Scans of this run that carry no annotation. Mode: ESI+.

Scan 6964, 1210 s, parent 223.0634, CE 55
116.4630:0.994  166.0688:0.934  174.8320:0.969  194.4471:1.000

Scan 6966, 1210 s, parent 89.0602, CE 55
58.1648:0.062  59.8227:0.064  61.0292:1.000  74.5503:0.073  74.6677:0.066  82.2234:0.069

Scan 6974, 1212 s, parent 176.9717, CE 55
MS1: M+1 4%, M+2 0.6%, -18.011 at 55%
54.0308:0.813  62.9324:0.808  108.9558:0.835  173.1447:1.000

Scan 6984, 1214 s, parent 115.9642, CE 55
61.0490:0.809  63.8860:0.720  64.0407:0.729  64.9473:0.759  67.9481:0.807  76.9310:0.756  78.9663:0.888  89.0781:0.794  91.9307:0.766  98.8547:0.802  102.0567:0.743  102.1374:0.775  105.1391:0.833  109.0255:1.000  111.9444:0.780  112.9823:0.953  113.8912:0.992  114.0034:0.920

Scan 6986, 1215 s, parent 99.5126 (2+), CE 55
59.4958:0.634  62.5041:0.764  124.8419:1.000

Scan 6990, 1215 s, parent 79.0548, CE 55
50.0159:0.010  51.0238:0.028  53.0395:0.285  54.0428:0.008  55.0187:0.016  57.9356:0.015  61.0115:0.014  63.9985:0.044  74.9382:0.009  77.0392:0.043  79.0548:1.000

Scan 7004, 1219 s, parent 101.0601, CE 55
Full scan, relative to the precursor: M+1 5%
58.3845:0.743  67.4769:0.780  67.6032:0.793  83.0872:0.865  85.8169:1.000

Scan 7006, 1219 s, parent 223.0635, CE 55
54.5666:0.397  59.4260:0.414  60.4596:0.391  88.2182:0.435  91.0577:1.000  93.0702:0.665  118.7971:0.484  209.0112:0.677

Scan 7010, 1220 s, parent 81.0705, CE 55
53.0031:0.046  53.0395:0.145  54.0428:0.015  55.0551:0.015  65.0394:0.032  66.0472:0.027  79.0549:0.680  81.0704:1.000

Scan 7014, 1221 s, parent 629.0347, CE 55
174.1007:0.871  303.3546:1.000  363.3612:0.833  541.8529:0.879

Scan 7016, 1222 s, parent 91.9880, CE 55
51.0238:0.095  53.0394:1.000  55.0187:0.066  56.9657:0.036  57.9356:0.101  59.9310:0.335  61.9285:0.031  63.0086:0.059  65.0393:0.349  66.0427:0.025  77.0392:0.134  81.0340:0.023  89.0024:0.314  90.0012:0.091

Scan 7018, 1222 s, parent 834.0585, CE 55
120.0859:0.781  153.1464:1.000  286.7834:0.896  298.1385:0.882

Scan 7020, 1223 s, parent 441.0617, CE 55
67.0225:0.760  104.9499:1.000  138.9000:0.950  421.2150:0.843

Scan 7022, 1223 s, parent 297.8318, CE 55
73.0473:0.071  81.0008:0.024  91.0578:0.667  92.0565:0.028  93.0371:0.030  105.0735:0.028  114.0734:0.144  225.0424:0.185  226.0424:0.054  227.0214:0.053  265.0186:0.038  266.9986:0.641  267.9989:0.248  268.9755:0.030  281.0506:0.042  283.0300:1.000  284.0305:0.436  285.0052:0.032

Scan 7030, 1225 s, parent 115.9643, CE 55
55.0551:0.106  57.9357:0.041  59.0500:0.063  59.9311:0.025  69.0707:0.024  73.9304:0.026  74.9383:0.054  75.0267:0.100  75.9258:0.025  81.0009:0.023  88.0762:0.025  92.9486:0.048  93.0371:1.000  94.0359:0.029  97.0080:0.347  111.0476:0.027

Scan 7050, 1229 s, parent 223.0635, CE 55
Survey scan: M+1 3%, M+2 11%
52.8787:0.693  70.3344:0.696  70.8420:0.763  91.1137:0.738  94.1657:1.000  100.5323:0.851  142.4174:0.776  190.8325:0.883  203.8805:0.837

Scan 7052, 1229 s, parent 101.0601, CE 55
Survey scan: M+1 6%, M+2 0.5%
53.3919:0.770  77.9455:1.000  84.7036:0.874

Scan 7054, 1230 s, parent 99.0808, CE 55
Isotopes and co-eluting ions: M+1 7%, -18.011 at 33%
56.3434:0.728  56.7507:0.775  65.0106:0.951  70.8865:1.000  75.1299:0.773  77.2207:0.948

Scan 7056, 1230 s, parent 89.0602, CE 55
66.2649:0.760  72.0839:0.768  86.6204:1.000

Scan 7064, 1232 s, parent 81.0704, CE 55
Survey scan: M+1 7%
52.0350:0.916  53.0700:0.896  55.9668:0.919  57.0623:0.815  59.0495:1.000  69.0098:0.939  78.9785:0.887  78.9924:0.996

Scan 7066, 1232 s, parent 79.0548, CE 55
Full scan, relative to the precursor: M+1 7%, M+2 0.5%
59.5362:1.000

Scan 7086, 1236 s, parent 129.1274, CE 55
60.2417:0.800  113.0925:1.000

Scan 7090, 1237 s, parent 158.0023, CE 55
55.9352:0.662  71.9299:0.054  72.9378:0.224  78.9975:0.119  88.9688:0.054  89.9403:0.034  90.9481:0.180  97.0079:1.000  106.9922:0.253  107.9505:0.072  113.9637:0.038  120.0236:0.042  125.0025:0.661  125.9612:0.082  128.9507:0.173  135.9452:0.077  146.9611:0.128  153.9556:0.043

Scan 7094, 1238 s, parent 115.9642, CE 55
55.0551:0.115  57.9356:0.077  59.0500:0.057  59.9311:0.032  62.9905:0.059  70.0658:0.021  73.9304:0.061  74.9381:0.153  75.0267:0.353  75.9257:0.049  78.9976:0.054  81.0007:0.060  88.0760:0.022  92.9486:0.057  93.0370:1.000  94.0357:0.026  97.0079:0.417

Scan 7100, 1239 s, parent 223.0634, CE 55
55.9352:0.128  73.0473:0.191  79.0217:0.065  91.0579:1.000  92.0572:0.040  93.0371:0.071  93.0703:0.218  114.0735:0.075  132.9587:0.068  155.9742:0.165  169.0344:0.137  177.9560:0.040  178.9715:0.201  190.9995:0.074  207.0310:0.229  209.0111:0.342  210.0131:0.039  214.9857:0.109

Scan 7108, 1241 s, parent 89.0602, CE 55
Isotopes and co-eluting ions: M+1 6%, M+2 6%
81.9883:1.000

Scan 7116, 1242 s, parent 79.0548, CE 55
51.6534:0.118  56.7609:0.125  79.0548:1.000

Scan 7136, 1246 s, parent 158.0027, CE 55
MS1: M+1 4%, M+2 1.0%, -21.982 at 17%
55.9352:0.661  71.9299:0.072  72.9378:0.263  78.9976:0.159  89.9403:0.034  90.9481:0.146  97.0079:1.000  106.9921:0.160  107.9507:0.066  108.9583:0.040  113.9638:0.034  120.0236:0.048  125.0025:0.472  125.9610:0.082  128.9507:0.114  135.9451:0.054  146.9610:0.101  153.9558:0.040

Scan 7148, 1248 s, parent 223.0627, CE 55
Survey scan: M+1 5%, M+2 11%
53.8335:0.782  59.8829:0.880  59.9709:0.890  88.3756:0.854  96.2474:1.000  99.6075:0.965

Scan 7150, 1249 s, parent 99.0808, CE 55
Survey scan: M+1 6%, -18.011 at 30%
66.9258:0.847  69.9405:0.977  89.7240:1.000

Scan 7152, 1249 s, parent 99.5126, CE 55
63.6947:1.000

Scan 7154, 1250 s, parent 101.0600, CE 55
51.6873:0.799  51.9622:0.814  55.5214:0.813  59.5799:0.823  71.6856:1.000

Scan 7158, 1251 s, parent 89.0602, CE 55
61.2968:0.858  64.5807:0.800  76.0791:1.000

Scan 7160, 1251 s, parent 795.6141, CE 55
64.8881:0.678  149.1202:0.883  276.9911:0.787  504.4290:0.904  581.5334:1.000

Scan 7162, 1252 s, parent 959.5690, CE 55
132.1566:0.708  367.9979:0.797  369.1849:0.787  382.0974:0.861  472.2500:0.786  476.4604:1.000  479.0465:0.796  818.1131:0.896

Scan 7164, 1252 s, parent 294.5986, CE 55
55.0167:0.812  63.5505:0.858  66.6768:0.866  76.3472:0.845  78.1751:0.766  86.9456:0.840  99.6401:1.000  126.5825:0.850  129.7924:0.854  165.0448:0.917  205.5215:0.992

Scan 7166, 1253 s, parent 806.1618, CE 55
84.0786:0.676  150.8892:1.000  302.7027:0.830  326.2321:0.945

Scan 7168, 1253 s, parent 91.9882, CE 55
51.1078:0.814  54.3870:0.851  56.8645:0.806  75.3481:0.974  87.7370:1.000

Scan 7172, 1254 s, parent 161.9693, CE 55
87.6692:1.000

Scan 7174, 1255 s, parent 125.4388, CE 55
54.6291:0.841  58.1692:0.929  58.9933:0.953  60.4126:0.945  65.9057:0.983  88.9289:1.000

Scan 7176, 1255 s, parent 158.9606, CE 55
69.2798:0.920  69.5466:0.934  71.7017:0.940  95.6998:0.884  128.3343:1.000

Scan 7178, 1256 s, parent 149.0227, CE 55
51.9690:0.737  53.2306:0.741  66.1096:0.804  68.3572:0.900  99.3990:0.885  113.9358:1.000

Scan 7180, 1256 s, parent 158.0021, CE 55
53.0615:0.887  58.1231:0.952  64.0605:0.872  100.7591:1.000  145.3291:0.996

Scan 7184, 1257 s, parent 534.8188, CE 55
59.3787:0.657  64.8983:0.695  66.8248:0.716  68.6064:0.802  70.9579:0.797  78.7216:0.859  96.7526:0.804  159.4440:0.831  172.5085:0.849  194.2709:0.866  321.1117:1.000

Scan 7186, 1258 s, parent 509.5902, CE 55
60.6231:0.741  77.2141:1.000  78.6447:0.790  95.8130:0.934  102.6854:0.997  165.6374:0.960  258.0035:0.967  302.1881:0.910

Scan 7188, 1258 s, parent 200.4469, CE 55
56.7578:0.764  86.8855:1.000  120.3697:0.908  180.1141:0.913

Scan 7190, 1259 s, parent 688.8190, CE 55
52.5077:0.787  60.3000:0.814  64.4151:0.690  71.2769:0.837  94.7063:1.000  152.7956:0.819  395.0706:0.875

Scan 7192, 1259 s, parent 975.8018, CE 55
69.6996:0.797  102.7072:0.926  119.6514:0.872  168.1572:0.935  622.0851:1.000

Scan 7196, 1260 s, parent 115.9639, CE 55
51.6697:0.903  53.4786:1.000  60.3563:0.970  69.3768:0.957

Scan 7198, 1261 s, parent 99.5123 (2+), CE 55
53.3474:0.728  55.4645:0.603  70.6328:0.702  74.4263:0.757  83.2948:0.786  89.3850:0.703  132.3147:1.000

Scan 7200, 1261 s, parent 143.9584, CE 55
50.5465:0.697  55.7343:0.783  76.7410:0.902  77.3565:0.899  81.8240:1.000  114.8223:0.839

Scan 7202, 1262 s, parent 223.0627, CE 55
64.2344:0.822  70.1296:0.797  77.6319:0.752  98.2472:1.000  166.7531:0.798  185.3523:0.750

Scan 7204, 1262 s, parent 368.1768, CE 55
64.9240:0.949  72.0977:0.912  164.1733:0.897  202.7777:0.979  206.9235:0.986  335.1787:1.000

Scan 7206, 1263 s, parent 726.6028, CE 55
110.9838:0.689  366.1181:0.783  538.1611:0.742  671.2369:1.000

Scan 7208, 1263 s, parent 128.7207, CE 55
75.4715:0.927  85.4417:0.947  89.0820:0.971  100.4538:1.000  126.1445:0.919

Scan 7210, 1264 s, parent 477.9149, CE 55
109.0595:0.792  200.0156:0.763  297.1504:0.902  379.9928:1.000

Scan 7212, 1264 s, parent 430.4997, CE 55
64.9325:0.744  124.1304:0.832  202.0510:0.814  234.1749:0.939  395.0580:1.000

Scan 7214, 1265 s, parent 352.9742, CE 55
57.9356:0.646  91.0575:0.989  94.1101:0.552  99.1197:0.620  114.0730:0.645  146.8167:0.616  149.0228:0.596  242.9270:0.651  269.0149:0.966  283.0289:1.000

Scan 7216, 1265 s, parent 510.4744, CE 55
52.7262:0.960  54.1398:0.785  64.6498:0.881  78.5403:0.949  83.7486:1.000  174.6213:0.920  210.4265:0.991  261.1175:0.984

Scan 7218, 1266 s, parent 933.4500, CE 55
143.1164:0.953  185.9764:0.996  526.6617:1.000  657.9056:0.955

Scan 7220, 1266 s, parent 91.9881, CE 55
54.4559:0.815  55.7504:0.939  56.3153:0.906  57.2404:0.852  89.6905:1.000

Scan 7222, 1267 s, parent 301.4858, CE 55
52.1196:0.551  52.8952:0.546  65.6310:0.577  86.2607:0.566  91.9851:1.000  142.7766:0.740

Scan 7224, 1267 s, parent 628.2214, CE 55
148.1881:0.874  168.9976:1.000  244.0459:0.919  431.3993:0.924  495.0309:0.975

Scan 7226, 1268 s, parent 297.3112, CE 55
63.9784:0.919  69.8870:0.866  172.9588:0.965  286.3418:1.000

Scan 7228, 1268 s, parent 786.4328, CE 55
58.9202:0.654  140.8495:0.858  241.1246:0.909  514.6245:1.000

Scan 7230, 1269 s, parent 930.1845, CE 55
107.1205:0.773  126.1171:0.869  323.0373:0.740  534.3074:1.000

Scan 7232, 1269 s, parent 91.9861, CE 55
71.4386:0.996  87.6403:1.000

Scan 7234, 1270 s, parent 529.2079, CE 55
261.7213:0.929  267.7616:0.895  346.0132:1.000  351.4326:0.870  441.2635:0.825

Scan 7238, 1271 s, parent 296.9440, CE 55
65.4885:0.823  72.0043:0.857  80.0029:0.791  81.3367:0.861  98.8322:0.863  107.1741:0.912  259.1717:0.938  272.5529:1.000

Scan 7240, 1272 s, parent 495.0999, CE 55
62.0601:0.787  68.0963:0.660  130.1518:1.000  311.9951:0.784  318.8772:0.761

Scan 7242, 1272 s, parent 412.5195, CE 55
56.5889:0.686  59.9821:0.838  77.1983:0.765  77.2751:0.802  86.5028:0.809  99.7677:0.953  104.6071:0.868  105.3973:0.935  114.9154:0.896  119.8007:0.838  121.7049:0.859  138.2690:0.803  161.3942:1.000

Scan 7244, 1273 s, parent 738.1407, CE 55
80.0925:0.817  89.0722:0.883  358.4413:0.930  538.8048:1.000

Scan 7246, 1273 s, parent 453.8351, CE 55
115.0461:0.785  150.0281:0.781  243.0316:0.797  251.2587:1.000  252.7283:0.717  420.1519:0.874

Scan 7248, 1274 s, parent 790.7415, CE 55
73.0768:0.735  144.1349:0.900  163.8251:0.919  169.8770:0.839  207.9868:0.815  286.9162:0.891  309.1826:0.841  458.3206:1.000  530.5745:0.961  576.1288:0.829

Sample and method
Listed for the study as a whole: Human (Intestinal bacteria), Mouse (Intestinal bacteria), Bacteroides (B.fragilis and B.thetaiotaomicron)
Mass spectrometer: Thermo Q-Exactive HF
This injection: material: microbial cells; method: Fmoc-derivatization-LC-HRMS; time: 24 h; treatment: 13C-labelled inulin tracer; sample source: Human feces
Study: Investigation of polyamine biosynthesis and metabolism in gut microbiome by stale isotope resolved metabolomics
